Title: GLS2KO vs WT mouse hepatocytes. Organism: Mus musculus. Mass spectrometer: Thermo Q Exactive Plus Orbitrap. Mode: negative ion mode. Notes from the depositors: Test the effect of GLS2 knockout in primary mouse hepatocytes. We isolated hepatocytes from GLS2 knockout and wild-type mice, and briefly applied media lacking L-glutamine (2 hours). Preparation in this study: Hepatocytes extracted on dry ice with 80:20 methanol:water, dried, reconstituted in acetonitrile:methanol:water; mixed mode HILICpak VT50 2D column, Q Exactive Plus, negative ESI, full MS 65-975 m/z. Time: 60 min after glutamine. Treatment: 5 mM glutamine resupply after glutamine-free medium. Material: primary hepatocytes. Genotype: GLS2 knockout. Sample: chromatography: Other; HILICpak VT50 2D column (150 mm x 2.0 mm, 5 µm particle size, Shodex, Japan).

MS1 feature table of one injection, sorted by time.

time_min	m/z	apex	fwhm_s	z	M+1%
31.14	127.0515	1.2e5	5	-	-
31.27	142.9964	2.9e5	134	-	-
31.27	89.0246	1.4e5	88	-	-
31.27	83.0253	1.3e5	81	-	-
31.27	310.0528	8.3e4	134	-	-
31.27	116.0356	8.2e4	109	-	-
31.27	172.9109	8.0e4	63	-	-
31.27	156.0669	4.4e4	645	-	-
31.29	126.9251	5.3e4	9	-	-
31.30	378.0407	4.6e4	103	-	-
31.32	126.7595	1.3e5	5	-	-
31.32	127.0520	1.0e5	3	-	-
31.33	126.8851	5.2e4	7	-	-
31.36	127.0509	1.2e5	11	-	-
31.36	72.9933	1.0e5	21	-	-
31.36	85.0045	7.8e4	22	-	-
31.36	127.0150	4.0e4	54	-	-
31.38	126.8860	4.1e4	3	-	-
31.38	126.7599	3.8e4	4	-	-
31.42	126.7598	8.6e4	4	-	-
31.43	91.0039	2.2e5	20	-	-
31.43	76.0123	1.1e5	5	-	-
31.43	72.9933	8.5e4	15	-	-
31.43	113.9892	4.3e4	355	-	-
31.45	127.0511	1.1e5	3	-	-
31.46	126.9253	4.4e4	11	-	-
31.48	127.0522	6.7e4	6	-	-
31.51	127.0510	2.1e5	7	-	-
31.51	75.0751	4.2e4	5	-	-
31.52	126.7592	2.2e5	3	-	-
31.52	74.9425	4.6e4	9	-	-
31.57	126.7599	5.2e4	7	-	-
31.64	76.0124	9.2e4	5	-	-
31.67	126.7590	1.3e5	5	-	-
31.73	117.0198	6.5e4	7	-	-
31.78	126.7590	1.5e5	4	-	-
31.82	126.8853	4.5e4	5	-	-
31.82	126.9252	4.3e4	6	-	-
31.84	83.0253	1.1e5	78	-	-
31.84	116.0356	6.6e4	32	-	-
31.88	126.8855	4.5e4	6	-	-
31.88	102.9570	4.2e4	20	-	-
31.91	126.7590	1.7e5	5	-	-
31.93	74.9424	4.1e4	7	-	-
31.96	128.9597	7.5e4	23	-	-
31.97	91.0039	2.5e5	49	1	2
31.97	127.0511	1.9e5	6	-	-
31.97	173.0071	1.1e5	94	-	-
31.97	75.0752	4.8e4	8	-	-
31.97	127.0150	4.3e4	79	-	-
31.97	172.9583	4.3e4	68	-	-
32.00	126.7599	6.4e4	4	-	-
32.03	126.7593	1.1e5	7	-	-
32.10	127.0518	7.6e4	9	-	-
32.11	633.1304	2.3e5	8	1	21
32.13	119.0353	1.2e5	84	1	4
32.13	127.0511	1.1e5	10	-	-
32.13	655.1121	9.1e4	8	1	26
32.13	72.9933	8.3e4	63	-	-
32.13	677.0963	4.0e4	10	1	25
32.21	127.0514	1.2e5	3	-	-
32.24	126.7591	1.4e5	9	-	-
32.29	127.0513	1.9e5	4	-	-
32.29	75.0752	4.0e4	4	-	-
32.32	126.8856	4.6e4	6	-	-
32.32	126.9251	3.9e4	6	-	-
32.35	127.0520	8.6e4	7	-	-
32.35	126.7599	8.3e4	7	-	-
32.35	126.8849	4.3e4	8	-	-
32.36	102.0199	4.7e4	217	-	-
32.46	127.0513	1.3e5	5	-	-
32.47	128.9597	7.7e4	40	-	-
32.50	380.7152	1.9e5	59	-	-
32.50	310.9317	9.2e4	178	-	-
32.50	211.8831	4.5e4	116	-	-
32.53	127.0521	3.9e4	3	-	-
32.56	116.0356	8.1e4	25	-	-
32.58	102.9571	4.0e4	28	-	-
32.59	126.7590	1.6e5	11	-	-
32.68	248.9609	1.6e5	176	-	-
32.68	126.7600	7.0e4	7	-	-
32.68	378.0407	4.7e4	74	-	-
32.68	384.9366	4.6e4	175	-	-
32.76	72.9933	5.5e4	6	-	-
32.83	116.0356	7.0e4	27	-	-
32.85	126.7593	1.4e5	8	-	-
32.88	128.9597	8.3e4	27	-	-
32.94	126.0312	4.6e4	231	-	-
32.96	127.0515	1.0e5	4	-	-
32.96	172.9583	5.4e4	53	-	-
32.97	126.7590	1.1e5	6	-	-
33.05	378.9196	6.7e4	176	-	-
33.08	119.0352	7.8e4	4	-	-
33.09	127.0512	1.5e5	13	-	-
33.11	142.9964	2.7e5	179	-	-
33.11	91.0039	2.1e5	47	-	-
33.11	89.0246	1.2e5	84	-	-
33.11	83.0253	7.9e4	5	-	-
33.11	72.9933	7.3e4	20	-	-
33.11	172.9583	5.8e4	87	-	-
